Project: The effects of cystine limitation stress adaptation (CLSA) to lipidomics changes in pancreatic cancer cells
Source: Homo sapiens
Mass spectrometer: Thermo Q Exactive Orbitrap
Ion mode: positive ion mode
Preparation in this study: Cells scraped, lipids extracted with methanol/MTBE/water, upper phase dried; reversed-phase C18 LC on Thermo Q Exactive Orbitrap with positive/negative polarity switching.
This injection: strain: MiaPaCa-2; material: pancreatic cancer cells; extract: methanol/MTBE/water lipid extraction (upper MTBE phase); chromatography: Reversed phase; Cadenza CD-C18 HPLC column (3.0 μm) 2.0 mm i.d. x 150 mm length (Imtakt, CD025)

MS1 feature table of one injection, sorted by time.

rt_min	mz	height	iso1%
26.59	908.8281	2.2e6	54
26.59	922.8438	1.9e6	66
26.59	764.6770	1.7e6	-
26.59	936.8595	1.5e6	49
26.59	368.3392	9.9e5	-
26.59	684.6283	8.1e5	-
26.59	907.8102	5.9e5	-
26.59	182.1541	4.5e5	-
26.59	272.1493	4.2e5	-
26.63	818.6998	1.2e6	-
26.63	848.7697	1.2e6	-
26.63	790.6921	1.0e6	49
26.63	948.8592	9.2e5	70
26.63	277.1799	8.7e5	-
26.63	164.1435	5.2e5	-
26.63	260.1857	4.6e5	-
26.63	502.3379	3.6e5	-
26.68	924.8584	4.2e6	57
26.68	840.7653	3.9e6	57
26.68	886.7246	3.2e6	56
26.68	882.8132	2.0e6	-
26.68	896.8281	1.8e6	-
26.68	680.6551	1.7e6	54
26.68	911.8475	1.0e6	-
26.68	796.7418	7.2e5	-
26.68	890.7810	6.7e5	52
26.68	974.8744	6.2e5	-
26.68	881.7954	6.0e5	-
26.74	198.1853	5.2e6	-
26.74	212.2010	2.8e6	15
26.74	884.7450	2.7e6	53
26.74	806.7597	2.3e6	77
26.74	279.1590	1.4e6	-
26.74	142.1227	1.2e6	-
26.74	696.6860	1.1e6	-
26.74	856.7162	1.1e6	-
26.74	168.1748	8.9e5	-
26.74	478.3895	7.2e5	-
26.74	480.3171	5.8e5	-
26.74	143.1543	5.3e5	-
26.74	154.1420	5.1e5	-
26.74	364.2693	4.5e5	-
26.74	370.2588	4.0e5	-
26.74	244.2272	3.8e5	-
26.74	235.2381	3.7e5	-
26.74	187.2187	3.4e5	-
26.74	493.3205	3.3e5	-
26.80	652.6604	5.4e6	42
26.80	696.6504	5.2e6	58
26.80	184.1697	4.0e6	14
26.80	376.2332	1.9e6	-
26.80	892.7955	1.4e6	58
26.80	378.2488	1.4e6	14
26.80	748.6821	1.3e6	-
26.80	450.3580	1.1e6	30
26.80	182.1905	8.7e5	-
26.80	977.8372	7.8e5	-
26.80	322.2226	6.9e5	-
26.80	184.2061	6.1e5	-
26.80	185.2014	6.0e5	-
26.80	490.3379	5.9e5	-
26.80	416.2644	5.7e5	-
26.80	430.3167	5.5e5	-
26.80	464.2860	5.5e5	-
26.80	447.3149	5.3e5	-
26.80	444.2959	5.2e5	-
26.80	142.1591	5.2e5	-
26.80	308.2067	4.7e5	-
26.80	534.3642	4.5e5	-
26.80	276.1807	4.5e5	-
26.80	141.0911	4.3e5	-
26.80	288.2535	4.0e5	-
26.80	388.2330	4.0e5	-
26.80	394.2436	3.3e5	-
26.85	866.7805	3.2e6	65
26.85	950.8754	2.4e6	-
26.85	892.7378	2.4e6	55
26.85	880.7589	2.1e6	-
26.85	464.3736	2.0e6	29
26.85	919.7575	1.6e6	-
26.85	950.8296	1.6e6	-
26.85	360.2381	1.6e6	-
26.85	965.8554	1.1e6	-
26.85	422.2751	1.1e6	-
26.85	860.7073	8.7e5	-
26.85	976.8889	8.4e5	65
26.85	450.3066	8.2e5	-
26.85	460.3272	8.1e5	-
26.85	159.1938	8.0e5	-
26.85	241.2639	5.4e5	-
26.85	446.2753	5.4e5	-
26.85	449.2941	4.9e5	-
26.85	406.2437	4.9e5	-
26.85	458.3116	4.8e5	-
26.85	172.1696	4.7e5	-
26.85	488.3225	4.6e5	-
26.85	202.1802	4.6e5	-
26.85	380.2646	4.5e5	-
26.85	434.3119	4.5e5	-
26.85	372.2382	4.3e5	-
